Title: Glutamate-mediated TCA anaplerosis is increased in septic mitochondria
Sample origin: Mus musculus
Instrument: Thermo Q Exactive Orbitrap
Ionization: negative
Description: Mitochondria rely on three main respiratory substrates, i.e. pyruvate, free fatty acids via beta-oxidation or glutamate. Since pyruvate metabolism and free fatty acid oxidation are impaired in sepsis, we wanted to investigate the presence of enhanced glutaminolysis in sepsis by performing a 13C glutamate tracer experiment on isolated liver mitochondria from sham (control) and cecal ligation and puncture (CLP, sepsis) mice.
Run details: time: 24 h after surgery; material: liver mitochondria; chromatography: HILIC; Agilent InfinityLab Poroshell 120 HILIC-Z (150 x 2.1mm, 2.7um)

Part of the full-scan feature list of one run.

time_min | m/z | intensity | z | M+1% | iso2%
0.77 | 115.921 | 3.3e6 | - | - | -
0.77 | 99.926 | 1.5e6 | - | - | -
0.77 | 88.004 | 1.1e6 | - | - | -
0.77 | 103.921 | 8.5e5 | - | - | -
0.77 | 96.960 | 7.9e5 | - | - | -
0.77 | 113.000 | 4.4e5 | - | - | -
0.77 | 105.020 | 3.5e5 | - | - | -
0.77 | 102.020 | 2.9e5 | - | - | -
0.79 | 221.025 | 4.1e6 | 1 | 6 | -
0.79 | 139.000 | 1.3e6 | - | - | -
0.79 | 207.010 | 9.1e5 | 1 | 6 | -
0.79 | 164.999 | 8.6e5 | - | - | -
0.79 | 192.994 | 4.3e5 | - | - | -
0.79 | 258.988 | 3.9e5 | - | - | -
0.79 | 137.004 | 3.5e5 | - | - | -
0.79 | 168.990 | 2.7e5 | - | - | -
0.79 | 193.030 | 2.0e5 | - | - | -
0.80 | 134.865 | 2.2e5 | - | - | -
0.84 | 141.017 | 4.0e6 | - | - | -
0.84 | 197.809 | 1.4e6 | - | - | -
0.84 | 195.811 | 1.1e6 | - | - | -
0.84 | 134.048 | 1.0e6 | - | - | -
0.84 | 199.806 | 6.9e5 | - | - | -
0.84 | 160.842 | 4.9e5 | - | - | -
0.84 | 162.839 | 4.2e5 | - | - | -
0.84 | 291.990 | 4.2e5 | 1 | 7 | -
0.84 | 256.992 | 3.7e5 | - | - | -
0.84 | 132.868 | 3.7e5 | - | - | -
0.84 | 112.052 | 3.2e5 | - | - | -
0.84 | 263.036 | 2.5e5 | - | - | -
0.84 | 161.046 | 2.5e5 | - | - | -
0.84 | 163.062 | 2.2e5 | - | - | -
0.84 | 205.840 | 2.0e5 | - | - | -
0.90 | 145.099 | 1.7e6 | - | - | -
0.90 | 233.000 | 4.9e5 | - | - | -
0.90 | 156.044 | 4.2e5 | - | - | -
0.91 | 162.036 | 1.1e6 | 1 | 4 | 68
0.91 | 204.046 | 4.4e5 | - | - | -
0.91 | 182.042 | 3.1e5 | - | - | -
0.91 | 294.053 | 2.6e5 | - | - | -
0.92 | 166.072 | 2.0e6 | 1 | 5 | -
0.92 | 184.137 | 1.1e6 | - | - | -
0.92 | 131.083 | 1.0e6 | - | - | -
0.92 | 285.106 | 5.2e5 | 1 | 11 | -
0.92 | 283.110 | 3.5e5 | - | - | -
0.93 | 265.099 | 2.3e6 | 1 | 8 | -
0.93 | 386.174 | 1.1e6 | 1 | 13 | -
0.93 | 266.173 | 5.0e5 | 1 | 11 | -
0.94 | 162.020 | 3.2e5 | - | - | -
0.94 | 625.187 | 2.6e5 | 1 | 22 | -
0.95 | 127.002 | 9.8e5 | - | - | -
0.95 | 323.147 | 4.9e5 | - | - | -
0.95 | 213.086 | 3.2e5 | - | - | -
0.95 | 163.004 | 2.1e5 | - | - | -
0.95 | 255.108 | 2.0e5 | - | - | -
0.96 | 227.102 | 1.4e6 | - | - | -
0.96 | 142.975 | 4.9e5 | - | - | -
0.96 | 320.998 | 4.1e5 | - | - | -
0.96 | 313.163 | 3.0e5 | 1 | 15 | -
0.96 | 214.182 | 2.8e5 | - | - | -
0.96 | 253.141 | 2.1e5 | - | - | -
0.96 | 180.084 | 2.0e5 | - | - | -
0.97 | 156.991 | 5.0e6 | - | - | -
0.97 | 158.989 | 4.1e5 | - | - | -
0.97 | 434.950 | 3.4e5 | 1 | 15 | -
0.98 | 254.969 | 2.0e5 | - | - | -
0.99 | 336.972 | 4.7e5 | 1 | 12 | -
0.99 | 418.975 | 3.7e5 | 1 | 12 | 16
1.00 | 131.083 | 1.6e6 | - | - | -
1.00 | 283.029 | 4.4e5 | - | - | -
1.00 | 238.995 | 3.7e5 | - | - | -
1.00 | 352.946 | 2.8e5 | - | - | -
1.00 | 230.152 | 2.3e5 | - | - | -
1.00 | 381.007 | 2.1e5 | - | - | -
1.00 | 183.131 | 2.0e5 | - | - | -
1.01 | 216.136 | 2.9e6 | 1 | 9 | -
1.01 | 181.092 | 2.5e6 | 1 | 2 | -
1.01 | 140.121 | 9.8e5 | 1 | 6 | -
1.01 | 232.131 | 9.2e5 | 1 | 10 | -
1.01 | 173.105 | 9.1e5 | 1 | 7 | -
1.01 | 202.027 | 8.5e5 | 1 | 17 | -
1.01 | 243.076 | 8.4e5 | 1 | 10 | -
1.01 | 120.067 | 4.9e5 | - | - | -
1.01 | 260.137 | 3.4e5 | - | - | -
1.01 | 266.140 | 2.7e5 | - | - | -
1.01 | 298.139 | 2.6e5 | - | - | -
1.01 | 157.994 | 2.3e5 | 1 | 20 | -
1.01 | 287.111 | 2.3e5 | - | - | -
1.01 | 159.015 | 1.9e5 | - | - | -
1.01 | 184.137 | 1.6e6 | - | - | -
1.01 | 202.120 | 8.7e5 | 1 | 9 | -
1.01 | 273.158 | 5.3e5 | 1 | 12 | -
1.01 | 274.153 | 2.4e5 | - | - | -
1.01 | 282.114 | 1.9e5 | - | - | -
1.03 | 187.010 | 5.6e5 | 1 | 16 | -
1.03 | 299.003 | 3.2e5 | - | - | -
1.04 | 244.167 | 2.2e6 | 1 | 12 | -
1.04 | 246.147 | 5.1e5 | 1 | 13 | -
1.04 | 244.142 | 3.6e5 | - | - | -
1.05 | 216.100 | 2.0e5 | - | - | -
1.06 | 242.152 | 2.4e5 | - | - | -
1.07 | 287.137 | 5.1e5 | 1 | 13 | -
1.07 | 225.100 | 4.2e5 | 1 | 10 | -
1.07 | 184.073 | 3.3e5 | - | - | -
1.07 | 246.110 | 2.4e5 | - | - | -
1.08 | 154.063 | 2.2e6 | 1 | 7 | -
1.08 | 272.174 | 4.1e5 | 1 | 11 | -
1.08 | 170.058 | 1.9e5 | - | - | -
1.09 | 276.140 | 3.3e5 | 1 | 11 | -
1.09 | 241.095 | 2.6e5 | - | - | -
1.09 | 276.121 | 2.0e5 | - | - | -
1.10 | 255.111 | 3.7e5 | - | - | -
1.11 | 263.098 | 3.1e5 | 1 | 14 | -
1.11 | 359.016 | 2.6e5 | 1 | 10 | 15
1.11 | 253.131 | 2.3e5 | 1 | 14 | -
1.12 | 202.988 | 1.6e6 | 1 | 6 | -
1.12 | 258.183 | 1.4e6 | 1 | 12 | -
1.12 | 299.007 | 5.9e5 | - | - | -
1.12 | 374.993 | 5.5e5 | 1 | 11 | -
1.12 | 189.980 | 3.8e5 | - | - | -
1.12 | 220.997 | 3.0e5 | - | - | -
1.12 | 174.993 | 2.9e5 | - | - | -
1.12 | 314.981 | 2.8e5 | - | - | -
1.12 | 308.162 | 2.5e5 | 1 | 19 | -
1.12 | 336.169 | 2.4e5 | 1 | 18 | -
1.12 | 303.088 | 2.1e5 | - | - | -
1.13 | 192.959 | 2.1e5 | - | - | -
1.15 | 286.189 | 5.5e5 | 1 | 13 | -
1.16 | 231.979 | 3.0e5 | - | - | -
1.16 | 249.979 | 2.5e5 | - | - | -
1.19 | 173.105 | 2.1e5 | - | - | -
1.20 | 806.303 | 2.7e5 | 1 | 33 | 9
1.21 | 746.283 | 4.8e5 | 1 | 32 | 9
1.21 | 189.067 | 3.9e5 | 1 | 11 | -
1.22 | 212.076 | 5.0e6 | - | - | -
1.25 | 181.010 | 1.1e6 | 1 | 5 | -
1.30 | 141.017 | 2.4e6 | - | - | -
1.33 | 179.015 | 1.6e6 | - | - | -
1.33 | 221.025 | 1.4e6 | 1 | 6 | -
1.33 | 240.970 | 5.0e5 | 1 | 7 | 57
1.33 | 302.148 | 3.2e5 | - | - | -
1.33 | 260.126 | 3.2e5 | - | - | -
1.33 | 220.120 | 2.2e5 | - | - | -
1.33 | 389.092 | 2.0e5 | - | - | -
1.34 | 145.062 | 1.8e6 | - | - | -
1.34 | 104.036 | 1.7e6 | 1 | 10 | -
1.34 | 239.078 | 2.7e5 | - | - | -
1.35 | 302.102 | 5.2e5 | 1 | 12 | -
1.36 | 104.036 | 4.9e6 | 1 | 3 | -
1.36 | 131.046 | 3.2e6 | 1 | 3 | -
1.36 | 361.139 | 1.4e6 | 1 | 10 | -
1.36 | 188.068 | 8.3e5 | 1 | 7 | -
1.36 | 74.025 | 7.0e5 | - | - | -
1.36 | 388.150 | 5.3e5 | - | - | -
1.36 | 113.036 | 5.1e5 | - | - | -
1.36 | 272.087 | 3.8e5 | - | - | -
1.36 | 253.087 | 3.1e5 | - | - | -
1.36 | 331.128 | 3.1e5 | - | - | -
1.36 | 266.089 | 2.6e5 | - | - | -
1.36 | 292.073 | 2.3e5 | - | - | -
1.37 | 402.166 | 1.9e6 | 1 | 13 | -
1.37 | 134.046 | 1.2e6 | - | - | -
1.37 | 471.153 | 7.8e5 | 1 | 14 | -
1.37 | 184.073 | 4.0e5 | - | - | -
1.37 | 236.078 | 3.7e5 | - | - | -
1.37 | 313.114 | 2.8e5 | - | - | -
1.37 | 78.959 | 2.3e5 | - | - | -
1.37 | 334.126 | 2.0e5 | - | - | -
1.38 | 202.084 | 3.4e6 | 1 | 7 | -
1.38 | 118.051 | 3.3e6 | 1 | 9 | -
1.38 | 175.073 | 2.4e6 | 1 | 6 | -
1.38 | 127.052 | 2.2e6 | 1 | 5 | -
1.38 | 381.111 | 1.6e6 | 1 | 11 | -
1.38 | 88.041 | 1.4e6 | - | - | -
1.38 | 128.036 | 1.2e6 | 1 | 7 | -
1.38 | 161.057 | 1.0e6 | 1 | 6 | -
1.38 | 280.105 | 4.3e5 | - | - | -
1.38 | 227.066 | 2.7e5 | - | - | -
1.38 | 292.059 | 2.5e5 | - | - | -
1.38 | 345.144 | 2.5e5 | - | - | -
1.39 | 191.068 | 1.7e6 | 1 | 6 | -
1.39 | 218.079 | 1.2e6 | 1 | 8 | -
1.39 | 79.958 | 9.2e5 | - | - | -
1.39 | 332.170 | 7.7e5 | 1 | 13 | -
1.39 | 291.143 | 4.3e5 | - | - | -
1.39 | 412.147 | 3.6e5 | - | - | -
1.39 | 384.120 | 2.8e5 | - | - | -
1.39 | 330.143 | 2.2e5 | - | - | -
1.39 | 376.102 | 2.2e5 | - | - | -
1.39 | 271.005 | 2.1e5 | - | - | -
1.39 | 311.116 | 2.0e5 | - | - | -
1.39 | 198.089 | 2.0e5 | - | - | -
1.40 | 212.076 | 5.0e6 | - | - | -
1.40 | 186.100 | 1.4e6 | 1 | 7 | -
1.40 | 305.159 | 1.1e6 | 1 | 13 | -
1.40 | 346.186 | 5.7e5 | 1 | 12 | -
1.40 | 375.155 | 4.6e5 | - | - | -
1.40 | 246.122 | 3.9e5 | - | - | -
1.40 | 222.077 | 3.4e5 | - | - | -
1.40 | 286.103 | 2.3e5 | - | - | -
